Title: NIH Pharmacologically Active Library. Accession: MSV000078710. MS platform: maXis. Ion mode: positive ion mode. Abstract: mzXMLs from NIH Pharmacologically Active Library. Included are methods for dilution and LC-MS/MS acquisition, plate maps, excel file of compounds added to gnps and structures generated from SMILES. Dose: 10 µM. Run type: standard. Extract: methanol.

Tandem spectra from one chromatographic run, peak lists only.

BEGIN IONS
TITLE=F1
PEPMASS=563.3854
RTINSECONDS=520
122.1026 37
124.9428 32
152.0695 37
184.8774 34
227.2000 31
285.8667 38
293.1303 43
337.9597 35
369.2246 35
433.3348 32
489.2471 32
523.3857 40
527.7568 35
542.0214 34
561.3266 65
561.3674 100
561.3870 76
561.3983 65
END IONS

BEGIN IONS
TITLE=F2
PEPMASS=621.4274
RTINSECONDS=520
217.0999 14
227.9416 13
240.9554 17
242.9556 35
249.9043 14
253.0623 15
300.1782 15
316.0534 15
333.0618 26
340.3571 14
409.1487 16
450.1163 13
511.2563 15
521.0252 17
523.3538 15
560.4363 17
619.4147 45
621.4200 100
END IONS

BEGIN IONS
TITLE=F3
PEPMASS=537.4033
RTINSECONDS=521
109.0056 80
125.8921 73
139.0717 80
153.0575 92
164.1955 72
184.8961 90
203.1069 73
219.0629 75
222.1105 70
233.7988 75
257.2407 82
274.8067 90
296.1910 70
326.1186 72
473.8428 100
478.2373 83
498.3705 87
534.3291 92
END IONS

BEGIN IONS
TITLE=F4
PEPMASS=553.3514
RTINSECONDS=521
122.0936 11
161.1292 9
215.0866 11
261.1145 11
270.2692 9
369.2202 12
385.1430 15
385.1759 9
441.2173 29
442.1854 9
442.2220 25
467.3019 9
496.9363 9
497.2808 100
498.2730 35
550.6273 19
551.3559 9
551.4158 26
END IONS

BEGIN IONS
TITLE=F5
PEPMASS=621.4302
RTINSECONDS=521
184.8888 38
186.9532 34
188.9452 38
239.0994 49
240.9571 97
242.9550 100
301.0128 33
340.3453 33
409.1451 39
411.1363 50
512.2590 29
537.4008 34
577.3354 35
578.3348 47
579.3262 47
580.3295 41
607.3452 33
619.4200 63
END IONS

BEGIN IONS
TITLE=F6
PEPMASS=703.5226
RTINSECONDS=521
45.0534 51
158.9652 54
176.1482 50
219.7704 49
229.1508 56
278.1358 53
411.0767 44
479.2537 95
538.3800 58
576.0441 48
589.3909 52
591.3762 72
592.3890 81
665.3410 76
670.3665 50
700.4763 80
701.5034 100
701.5715 77
END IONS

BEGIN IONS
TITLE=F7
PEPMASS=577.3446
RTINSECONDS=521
113.0762 31
167.0540 24
168.9361 39
186.9561 42
190.1287 27
191.0987 31
195.9689 31
206.1218 24
222.9507 25
237.9835 27
240.9589 100
242.9545 82
314.3409 27
363.1779 33
409.1458 44
529.4033 31
574.4034 24
577.3523 50
END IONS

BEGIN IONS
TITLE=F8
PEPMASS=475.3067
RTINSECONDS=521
72.8986 36
109.1095 43
113.9307 35
149.0216 37
251.0469 100
254.0743 43
299.1648 33
306.1520 37
307.1125 77
308.0319 30
308.1541 37
362.1375 34
363.1608 32
364.1859 31
365.1837 34
373.1468 39
373.1737 31
473.3470 73
END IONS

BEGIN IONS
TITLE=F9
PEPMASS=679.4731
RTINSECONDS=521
150.1316 55
157.1273 46
215.1129 49
223.1380 45
251.1451 49
335.1931 88
355.2133 46
372.2707 53
455.1994 68
457.4204 49
511.2509 65
537.3907 66
607.3842 45
622.4766 47
632.3324 45
676.4709 100
677.4247 52
677.4670 55
END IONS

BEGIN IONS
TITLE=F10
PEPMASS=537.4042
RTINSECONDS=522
101.0602 69
122.1069 86
221.1831 74
255.1510 74
266.0584 74
274.1539 77
283.2677 71
295.0892 80
324.2309 81
369.2092 100
370.2001 71
371.2002 87
379.2461 89
445.4913 81
488.3225 97
534.3516 76
534.3976 81
535.4425 83
END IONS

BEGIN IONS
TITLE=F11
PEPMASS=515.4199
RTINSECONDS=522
55.0494 44
90.9978 51
105.0035 50
115.0225 43
139.1164 50
142.9310 56
143.0149 100
214.1595 45
319.8004 53
338.2887 44
407.2480 81
413.2668 50
429.3042 46
441.8650 48
477.2978 48
506.8259 47
513.4157 95
515.4220 57
END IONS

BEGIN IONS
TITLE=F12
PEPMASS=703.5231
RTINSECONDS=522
151.0524 43
216.2032 40
262.1383 40
479.2678 62
480.2533 73
481.2803 54
494.8091 42
503.2879 47
589.4487 48
591.3888 83
592.3801 45
592.4092 52
664.3297 40
669.4030 41
669.4341 46
669.9675 42
701.4152 76
701.5065 100
END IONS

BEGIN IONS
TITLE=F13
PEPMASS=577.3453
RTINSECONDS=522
121.0644 36
168.9383 34
186.9447 59
188.9396 34
222.9463 38
240.9577 100
242.9558 38
245.1611 34
337.0947 34
349.6984 32
409.1499 55
411.1475 52
463.2916 32
466.3093 30
538.4022 32
574.4356 44
575.4166 65
577.3514 41
END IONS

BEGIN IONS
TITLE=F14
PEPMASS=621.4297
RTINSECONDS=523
168.9389 19
188.9478 14
222.9468 20
240.9597 100
242.9546 47
409.1476 38
410.1545 24
411.1412 10
412.1439 11
537.3955 13
538.3922 12
560.4271 10
577.3394 19
578.3402 17
579.3293 43
580.3345 19
618.4236 14
619.4022 18
END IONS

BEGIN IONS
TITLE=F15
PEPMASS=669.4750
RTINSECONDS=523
128.0969 37
226.9538 36
455.3075 34
495.2697 50
537.2770 37
537.3878 100
538.4033 51
554.3553 39
556.4191 35
618.8919 34
619.9321 35
620.4128 48
628.4499 36
645.0783 39
652.8661 42
666.7706 44
667.1366 45
667.4639 46
END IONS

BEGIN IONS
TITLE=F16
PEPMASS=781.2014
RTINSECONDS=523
122.0937 50
215.1246 29
225.0448 35
266.9996 43
282.1667 26
283.0500 31
299.0570 32
301.0544 34
330.1060 26
355.0716 27
356.0659 42
357.0637 59
430.0946 29
467.2935 27
759.8239 34
778.1725 26
778.5465 28
781.1907 100
END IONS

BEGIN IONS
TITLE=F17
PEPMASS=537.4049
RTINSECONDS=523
122.9486 17
149.0341 18
181.1003 16
202.8719 19
237.8919 16
245.1979 19
248.1718 18
276.7904 16
291.8575 18
292.3507 19
302.2128 17
307.9347 17
359.6504 20
369.2083 100
371.2162 21
510.7370 17
534.3447 17
534.3771 19
END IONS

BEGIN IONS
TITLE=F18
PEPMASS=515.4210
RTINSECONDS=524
89.0022 37
104.9995 53
117.0187 17
119.0171 17
122.0939 19
133.0344 19
143.0175 100
161.0296 41
181.0708 16
203.0732 17
213.1533 16
259.2370 16
289.7125 18
299.0690 16
333.2783 16
403.2344 19
439.3049 17
513.4133 26
END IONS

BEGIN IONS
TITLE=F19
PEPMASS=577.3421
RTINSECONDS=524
168.9389 27
170.9353 19
172.1135 22
191.0331 18
240.9596 100
241.9678 18
242.9597 20
253.1367 20
295.1859 20
316.7209 21
408.2336 21
409.1485 74
410.1494 27
411.1825 21
505.3403 19
574.4174 25
575.4281 38
577.3391 22
END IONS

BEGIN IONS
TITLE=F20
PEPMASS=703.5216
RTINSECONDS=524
265.1960 40
277.1349 44
280.1482 50
307.1145 39
387.2223 41
423.2029 59
462.2639 39
479.2581 75
537.2918 45
591.3852 100
592.4014 40
593.3946 48
645.3717 62
666.3207 39
669.4583 61
699.4662 39
701.4464 49
701.5030 64
END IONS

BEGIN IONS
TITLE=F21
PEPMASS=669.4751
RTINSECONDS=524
116.0481 40
138.1067 31
159.1211 42
227.1251 37
335.2141 33
345.2581 33
375.2728 39
404.8827 42
411.7679 32
422.4745 38
454.2854 33
492.4310 32
496.3297 46
537.3655 33
537.4025 100
619.3882 33
666.4816 39
667.7775 37
END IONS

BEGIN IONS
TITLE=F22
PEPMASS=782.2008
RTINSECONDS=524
122.0948 100
123.0948 98
227.0861 57
229.1332 54
231.1410 54
256.1443 62
260.1575 62
299.0656 91
305.1562 62
357.0683 63
374.1093 55
390.2674 55
409.7671 56
537.3951 72
561.3369 56
615.3677 67
672.4329 63
778.5507 82
END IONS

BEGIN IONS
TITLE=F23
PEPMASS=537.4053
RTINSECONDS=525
96.0559 16
101.0604 19
111.0433 17
163.8620 17
182.7943 18
190.8702 18
215.0871 26
273.8184 17
369.2079 100
370.2074 23
423.2663 18
438.4044 17
443.0591 19
513.3537 17
523.9327 17
532.6058 25
535.2455 23
535.3300 17
END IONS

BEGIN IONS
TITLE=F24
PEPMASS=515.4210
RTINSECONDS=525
45.9422 7
89.0068 8
105.0000 19
115.0224 13
117.0300 7
117.0688 7
119.0844 7
124.1211 6
133.0328 8
143.0167 100
160.0778 7
161.0279 16
249.1343 7
347.1765 7
356.2389 6
513.0381 7
513.4131 10
515.4233 8
END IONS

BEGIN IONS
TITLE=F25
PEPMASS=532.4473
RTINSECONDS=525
105.0019 25
115.0211 16
123.0127 12
128.8867 14
133.0594 14
143.0171 100
144.0229 21
145.0155 15
146.0125 11
161.0260 21
177.1130 13
207.2152 13
230.1013 12
234.9846 14
243.1113 13
457.2130 12
485.3198 14
530.4337 12
END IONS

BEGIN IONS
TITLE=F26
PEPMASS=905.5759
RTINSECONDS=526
151.0454 27
211.1091 27
285.1158 32
293.1715 27
313.0988 52
331.1163 35
349.1298 49
367.1387 33
369.1704 35
388.1813 40
675.3884 28
730.4549 53
789.4952 31
791.4932 28
842.5674 30
846.5941 31
902.5855 100
903.6028 82
END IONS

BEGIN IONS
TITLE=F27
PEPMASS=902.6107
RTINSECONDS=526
261.1151 59
303.1288 81
321.1327 69
321.2032 68
331.1159 84
342.1667 69
349.1255 100
350.1334 57
360.1674 98
377.1873 66
406.1944 74
726.4900 61
786.5189 72
841.5783 81
842.5591 62
846.5535 99
899.6038 74
900.5685 75
END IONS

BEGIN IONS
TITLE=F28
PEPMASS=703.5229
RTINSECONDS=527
179.0969 26
311.3035 25
367.1334 25
479.2637 47
481.2607 29
537.3779 26
591.3862 100
592.3775 43
594.2331 26
594.4012 25
645.3548 40
661.4536 25
699.4564 25
700.4222 26
700.4615 40
700.9859 28
701.4788 27
701.5249 61
END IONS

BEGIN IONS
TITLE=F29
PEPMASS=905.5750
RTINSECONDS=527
257.1125 38
285.1107 50
303.1230 77
314.1692 34
321.1265 42
331.1162 59
332.1236 31
343.1642 35
349.1215 47
359.1760 36
370.1576 34
372.1906 34
405.1947 49
845.5363 37
846.5266 31
847.5176 33
902.5951 100
903.5912 59
END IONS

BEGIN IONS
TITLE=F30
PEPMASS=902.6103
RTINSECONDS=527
243.1048 40
267.1069 40
268.1723 47
285.1109 57
296.1719 48
303.1218 73
304.1299 47
314.1776 71
331.1200 37
349.1290 54
360.1719 37
367.1411 59
389.2455 38
783.5676 43
842.5848 55
845.5297 100
846.5527 37
900.5804 53
END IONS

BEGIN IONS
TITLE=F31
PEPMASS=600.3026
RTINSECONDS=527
162.1669 22
165.0282 22
180.0517 34
198.1344 19
211.7693 19
233.2395 19
295.1361 52
296.1435 20
311.3000 19
312.0783 72
314.0902 20
326.1028 39
327.1026 100
328.1061 31
344.0607 23
574.0499 20
596.9191 26
597.4016 21
END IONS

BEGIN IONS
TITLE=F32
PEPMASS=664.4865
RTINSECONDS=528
157.1972 24
232.1281 25
234.1502 33
278.1395 52
324.1486 25
337.2193 25
438.2433 27
439.2045 33
440.2361 24
492.3214 32
495.2669 49
497.2812 32
508.3708 31
551.3317 46
552.3441 55
661.4516 25
662.4930 47
664.4771 100
END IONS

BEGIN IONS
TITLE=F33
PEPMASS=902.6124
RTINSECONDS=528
257.1228 34
314.1810 42
316.1787 38
321.1353 69
324.1633 78
325.1682 53
342.1673 87
349.1265 100
350.1296 38
356.2044 35
360.1842 39
370.1602 75
388.1696 66
670.4387 43
783.5486 45
842.5799 81
843.5657 35
900.5781 56
END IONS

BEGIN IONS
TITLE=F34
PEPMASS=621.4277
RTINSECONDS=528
168.9408 25
170.9350 15
224.9444 20
238.2048 14
240.9569 100
241.9721 20
242.9572 84
243.9574 19
338.3657 14
409.1474 55
411.1470 32
513.1995 14
577.3292 22
578.3420 24
579.3368 31
579.4073 14
618.4069 17
619.4069 17
END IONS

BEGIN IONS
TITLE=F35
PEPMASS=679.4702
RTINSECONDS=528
97.0688 71
107.0961 65
120.0635 69
133.0696 63
152.0791 65
170.1552 72
181.0571 71
208.0580 78
209.0784 65
227.1847 76
253.0631 65
271.1469 74
383.1398 63
511.2429 81
551.3134 100
663.4662 75
676.4475 68
677.4557 87
END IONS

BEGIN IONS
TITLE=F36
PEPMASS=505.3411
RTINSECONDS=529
98.9821 23
111.0389 27
148.1168 30
315.9381 28
354.2014 24
357.3285 24
360.2086 28
398.4044 23
413.2264 23
430.3028 21
455.9830 26
489.2114 25
502.3463 21
502.3962 33
503.2934 26
503.3069 22
503.3441 27
505.3393 100
END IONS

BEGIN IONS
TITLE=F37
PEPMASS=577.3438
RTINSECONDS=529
128.1038 30
165.0921 30
189.8163 31
203.1828 35
203.2121 39
222.9513 53
240.9580 100
241.9549 52
242.9519 41
297.3538 30
361.2031 32
394.8177 36
409.1405 42
410.1445 30
487.4131 36
548.3367 35
575.3849 68
575.4306 60
END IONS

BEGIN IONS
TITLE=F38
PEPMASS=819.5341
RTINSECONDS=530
231.1049 17
237.1132 18
249.1064 18
259.0968 35
283.1203 23
303.8838 23
305.0999 41
306.0932 16
323.1122 53
419.1731 23
707.4039 19
759.5065 41
760.4874 18
761.5125 19
762.5113 17
816.5621 52
817.5729 23
819.5227 100
END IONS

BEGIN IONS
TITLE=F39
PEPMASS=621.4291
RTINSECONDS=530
67.0479 14
136.0978 14
164.9285 16
168.9369 47
188.9562 15
240.9587 95
242.9560 100
409.1485 26
455.1987 20
534.3598 14
577.2015 14
577.3335 63
578.3395 54
579.3362 40
580.3290 25
618.4104 14
619.3896 33
619.4088 20
END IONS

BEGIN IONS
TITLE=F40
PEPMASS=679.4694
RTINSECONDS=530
138.0996 10
161.1319 11
167.0671 11
177.1181 10
200.0975 13
253.0732 11
257.0911 11
391.2438 11
408.2614 12
439.1920 13
479.4967 10
495.2483 10
507.4898 11
559.2637 11
614.0498 12
676.4651 10
677.4461 28
679.4648 100
END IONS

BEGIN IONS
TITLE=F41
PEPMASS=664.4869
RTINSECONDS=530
178.0623 26
251.0477 27
261.1277 29
278.1382 42
302.1529 28
316.1861 39
326.1191 28
327.0779 52
373.2473 29
383.1414 36
384.1732 55
394.2115 32
439.2008 100
495.2714 52
551.3369 35
607.3955 41
661.4570 51
662.4942 46
END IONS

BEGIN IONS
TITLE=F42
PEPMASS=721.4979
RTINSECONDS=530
101.0563 39
165.0563 40
195.1037 37
201.1293 39
221.0847 90
258.1676 43
265.0700 63
267.0926 64
311.2930 36
340.2173 36
357.2122 43
372.2021 37
493.2570 49
662.2934 38
670.4041 39
718.4881 55
719.4730 100
721.4886 82
END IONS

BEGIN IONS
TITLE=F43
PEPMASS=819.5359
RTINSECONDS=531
213.0923 25
231.1007 45
243.0986 21
259.0947 55
265.1102 30
277.1068 47
278.1107 25
287.0962 25
305.1035 60
306.0975 23
323.1065 100
587.3517 22
647.3688 28
649.3956 25
759.5024 35
760.5058 23
816.5513 52
817.5768 28
END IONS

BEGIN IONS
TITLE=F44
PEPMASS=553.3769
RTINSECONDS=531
122.0870 32
126.0306 45
158.0993 35
191.0547 35
240.1408 36
259.1981 44
298.3530 35
314.1946 31
345.1798 37
352.2674 32
379.2306 31
457.3567 32
481.3763 30
550.4960 33
550.6310 100
551.3513 77
551.4700 49
551.6187 85
END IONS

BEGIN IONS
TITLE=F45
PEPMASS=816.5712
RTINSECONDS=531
249.1077 19
259.0942 49
270.1534 20
277.1082 32
305.0978 55
305.1534 19
316.1561 19
323.1122 75
362.1628 23
537.4081 24
645.4243 21
647.3757 20
704.4386 29
756.5264 25
759.5023 53
813.5504 33
814.5445 40
816.5593 100
END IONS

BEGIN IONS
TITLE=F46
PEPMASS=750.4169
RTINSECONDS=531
148.1095 6
227.1916 6
269.1046 6
302.1742 6
393.2172 5
408.2408 7
487.1941 7
523.2257 7
653.3018 6
654.3330 7
693.3362 28
694.3548 13
695.3517 9
696.3423 12
709.3793 100
710.3835 41
711.3692 30
712.3743 22
END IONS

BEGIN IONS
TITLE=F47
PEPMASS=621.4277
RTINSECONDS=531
74.1067 15
168.9399 30
170.9323 14
188.9468 24
220.9937 16
224.9443 21
240.9585 99
241.9595 18
242.9590 71
382.0341 19
409.1450 38
411.1465 45
412.1484 22
513.3797 15
577.3366 100
578.3318 39
579.3344 80
619.4102 31
END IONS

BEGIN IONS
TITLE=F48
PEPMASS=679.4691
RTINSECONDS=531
95.8841 13
126.0686 13
140.1064 10
150.1244 10
279.1389 18
279.1991 16
296.1157 10
299.1097 10
335.1936 15
392.2548 11
399.1594 10
483.3521 10
511.2579 14
537.4000 20
663.4609 10
676.4523 13
677.4363 34
679.4625 100
END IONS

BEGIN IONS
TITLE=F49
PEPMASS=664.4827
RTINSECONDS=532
117.0922 35
233.1389 35
278.1432 35
324.1416 45
325.1433 41
335.2353 35
383.1434 43
390.2593 37
394.2361 34
439.2084 55
495.2598 39
550.3680 35
552.3297 65
552.3569 85
604.4499 39
661.4452 47
662.5012 59
664.4806 100
END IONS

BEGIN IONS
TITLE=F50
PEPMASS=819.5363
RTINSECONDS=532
231.1042 54
241.0850 62
259.0948 100
260.0999 34
277.1075 62
283.1190 35
287.0907 47
305.0984 98
323.1113 89
324.1209 32
362.1807 30
587.3524 51
699.4791 51
756.5405 35
759.5005 74
760.4951 33
816.5573 72
817.5590 61
END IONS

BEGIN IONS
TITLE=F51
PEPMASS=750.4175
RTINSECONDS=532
291.2180 5
333.0556 5
351.2371 6
369.2088 5
387.2098 8
521.2172 6
626.4057 5
631.4104 5
654.3382 9
693.3542 22
694.3463 16
695.3494 23
709.3782 100
710.3785 52
711.3788 83
712.3777 15
713.3874 7
745.9962 6
END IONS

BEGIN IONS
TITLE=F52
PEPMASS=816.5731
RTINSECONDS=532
213.0900 40
231.1002 100
259.0943 51
270.1514 41
277.1030 61
287.0934 79
293.1708 75
305.0995 78
323.1094 100
445.2686 43
588.3549 42
644.4236 50
647.3723 61
700.4787 38
756.5386 44
759.5017 51
760.4994 40
814.5461 45
END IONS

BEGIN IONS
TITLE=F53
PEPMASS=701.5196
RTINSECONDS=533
113.0550 38
179.1180 40
306.1346 37
459.3203 62
482.2645 49
487.3333 47
488.3021 48
537.3978 42
589.3093 47
589.3821 41
591.3491 41
629.3605 48
645.3707 81
646.3636 50
647.3607 40
698.9927 100
699.4940 67
699.5113 53
END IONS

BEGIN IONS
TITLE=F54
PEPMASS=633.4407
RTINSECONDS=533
95.0828 48
108.0849 46
122.0938 43
206.1075 39
207.1431 41
235.1672 39
270.1776 40
336.0776 36
371.2308 37
409.1835 42
521.3091 100
522.3021 57
537.4015 45
566.3643 39
591.7751 50
629.5329 40
630.5470 39
631.4323 57
END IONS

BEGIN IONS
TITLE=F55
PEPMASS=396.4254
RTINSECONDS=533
122.1068 17
130.1604 39
154.1626 16
180.1717 17
203.1721 17
211.1439 17
212.1487 15
212.2356 16
217.1758 15
230.1884 17
257.1801 17
284.2926 27
285.3012 22
330.0228 21
340.3541 62
341.3606 21
394.2356 16
396.4211 100
END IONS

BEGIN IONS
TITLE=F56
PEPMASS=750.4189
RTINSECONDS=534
335.0728 6
351.0698 5
487.1972 10
488.1868 5
637.2725 5
637.2782 5
640.2795 5
653.3148 9
693.3465 27
694.3536 16
695.3483 11
696.3176 5
696.3622 8
709.3807 100
710.3846 55
711.3808 57
712.3793 24
713.3929 6
END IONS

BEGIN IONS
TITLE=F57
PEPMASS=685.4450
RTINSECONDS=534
95.0849 68
135.1660 69
160.0273 79
173.0808 69
188.0681 71
192.9800 79
227.1640 74
322.8781 69
329.0730 71
347.0501 67
359.0125 68
375.0837 78
537.3789 89
552.3287 67
569.9658 90
682.4684 90
683.4183 100
683.4681 94
END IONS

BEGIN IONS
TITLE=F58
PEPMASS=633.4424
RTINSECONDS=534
169.0512 44
224.1443 41
241.0703 45
291.1097 48
365.2010 45
410.2021 40
443.4903 45
447.3042 46
467.2983 55
491.2875 42
521.3107 89
523.3215 100
563.3652 71
577.3632 40
579.3573 55
593.4863 44
631.4435 43
631.7379 43
END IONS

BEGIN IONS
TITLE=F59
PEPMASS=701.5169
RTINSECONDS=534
103.0568 16
228.1506 35
250.1428 16
347.1910 16
431.2409 18
537.4022 23
589.3701 21
590.3615 19
633.4476 19
644.3447 17
645.3630 96
646.3622 16
647.3896 17
677.6293 20
681.7700 19
698.4850 100
698.9804 23
699.4705 50
END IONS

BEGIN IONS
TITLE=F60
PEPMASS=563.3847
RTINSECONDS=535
275.1602 9
336.1802 9
339.1646 9
370.2005 11
385.2116 9
429.2841 9
438.3166 9
487.3164 8
523.3868 8
531.2971 8
547.3352 12
559.3578 8
559.7675 11
561.3780 24
561.4072 12
561.4134 23
561.5771 9
563.3793 100
END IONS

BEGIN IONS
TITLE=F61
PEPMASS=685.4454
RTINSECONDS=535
108.0851 55
173.0834 48
186.1217 56
215.1687 56
220.0895 60
359.0276 56
432.3120 47
434.2841 53
466.2921 58
595.4904 57
629.3513 49
652.4296 62
662.7596 47
663.7745 55
682.0990 55
682.7889 56
683.4260 100
683.9451 53
END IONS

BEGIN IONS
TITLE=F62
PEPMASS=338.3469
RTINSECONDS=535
98.9882 58
102.0953 73
107.0867 100
114.0882 72
128.1376 50
134.1014 72
135.1151 59
139.9911 58
164.1396 49
203.1582 46
212.0997 69
224.1252 71
241.1537 46
252.1748 56
284.1094 54
310.2264 47
318.2350 54
336.2824 63
END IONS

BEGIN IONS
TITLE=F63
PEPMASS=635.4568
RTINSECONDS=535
136.1140 24
158.9645 28
214.1190 24
219.1840 26
253.1036 27
275.1173 25
301.1790 26
409.1856 36
410.1846 49
411.2013 37
496.3383 26
521.2988 39
523.3246 58
524.3162 28
591.4564 23
593.0015 24
632.9340 23
633.4269 100
END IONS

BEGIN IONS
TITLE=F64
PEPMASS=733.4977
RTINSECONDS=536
175.0765 46
205.0810 59
211.0924 64
226.9467 59
275.1371 48
406.2411 47
449.2193 59
506.2902 58
547.2963 54
561.3398 51
621.3556 93
622.3585 100
623.3696 47
673.4463 52
674.4423 47
689.4149 65
729.9827 47
731.1392 49
END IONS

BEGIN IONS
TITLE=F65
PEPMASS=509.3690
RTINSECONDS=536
109.1013 36
112.0501 35
129.9921 41
154.8902 48
195.1148 33
235.1340 37
282.2740 47
317.1743 33
329.2499 43
350.9616 40
397.2272 100
407.9478 34
425.3221 35
467.3220 43
468.3358 48
494.4556 41
506.3213 38
507.3286 64
END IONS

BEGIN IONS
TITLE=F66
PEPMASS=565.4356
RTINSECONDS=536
57.0581 12
122.0960 11
158.9657 26
201.1716 10
220.9200 13
226.9476 26
235.0485 11
241.1939 10
281.0048 10
283.2747 11
284.2705 11
309.3401 13
310.3175 14
341.2350 11
425.2441 10
461.2986 12
562.2895 12
563.3733 100
END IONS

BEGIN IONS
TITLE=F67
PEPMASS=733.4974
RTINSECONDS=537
189.0906 19
205.0889 15
207.1015 14
233.0810 13
235.0959 17
237.0753 14
251.0849 9
279.0854 11
297.0979 11
449.2168 9
491.2290 10
561.3421 9
621.3607 8
623.3558 9
673.4622 16
674.4818 10
730.5254 18
733.4869 100
END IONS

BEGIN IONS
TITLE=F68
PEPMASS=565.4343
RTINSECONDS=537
90.9772 12
108.0790 13
121.0275 12
158.9636 29
169.1783 15
226.9505 32
236.9844 11
265.0569 11
293.0626 11
327.1591 11
397.2343 11
419.0618 11
481.2510 13
508.9264 13
525.4101 11
563.0221 14
563.3760 100
565.4265 45
END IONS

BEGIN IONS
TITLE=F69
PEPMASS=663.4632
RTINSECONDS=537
265.9693 12
284.8282 15
307.1113 14
327.0719 25
383.1417 61
384.1465 16
385.1357 14
439.1956 39
440.1983 26
495.2680 100
496.2691 44
497.2710 20
551.3251 33
552.3311 36
553.3378 13
607.3977 34
661.4550 16
663.4548 14
END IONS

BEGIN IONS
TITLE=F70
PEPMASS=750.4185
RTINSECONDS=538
251.0804 3
387.2138 4
487.1825 5
631.4258 3
637.3163 4
653.3142 8
654.3207 7
685.4366 6
688.5089 3
693.3503 19
694.3505 8
695.3513 11
696.3546 5
709.3798 100
710.3845 53
711.3795 60
712.3841 23
713.3920 5
END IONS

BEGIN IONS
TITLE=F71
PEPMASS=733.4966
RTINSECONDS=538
159.0878 10
161.1003 9
207.1049 20
226.9487 14
233.0805 24
251.0938 10
279.0856 26
297.0974 10
561.3388 37
562.3439 14
617.3981 9
618.4001 13
621.3625 11
673.4581 42
674.4691 16
730.5119 14
731.5215 9
733.4874 100
END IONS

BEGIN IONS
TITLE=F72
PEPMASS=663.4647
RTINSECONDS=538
251.0500 11
327.0784 39
334.2202 8
383.1411 73
384.1429 20
384.1778 10
439.1992 59
440.2052 24
493.3371 7
495.2671 100
496.2694 34
497.2754 17
551.3281 71
552.3248 24
607.3832 18
608.3996 10
660.4750 8
661.4326 7
END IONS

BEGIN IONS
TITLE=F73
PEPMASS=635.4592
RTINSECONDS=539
107.0469 19
158.9655 37
177.1130 16
179.9131 17
226.9482 18
233.9394 18
244.2609 21
311.3109 17
329.8176 18
353.2308 16
521.3005 32
522.3045 19
523.3185 36
524.3276 23
621.4211 17
632.4467 18
633.4339 100
635.4555 82
END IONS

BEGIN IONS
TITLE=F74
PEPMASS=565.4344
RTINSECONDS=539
128.9614 11
158.9634 41
273.1700 11
303.1306 11
328.3445 12
371.1589 11
372.2371 12
425.8441 11
432.3746 12
471.4642 13
472.0132 12
481.3950 11
485.3682 11
499.2741 13
511.5067 11
557.9190 13
562.3878 14
563.3704 100
END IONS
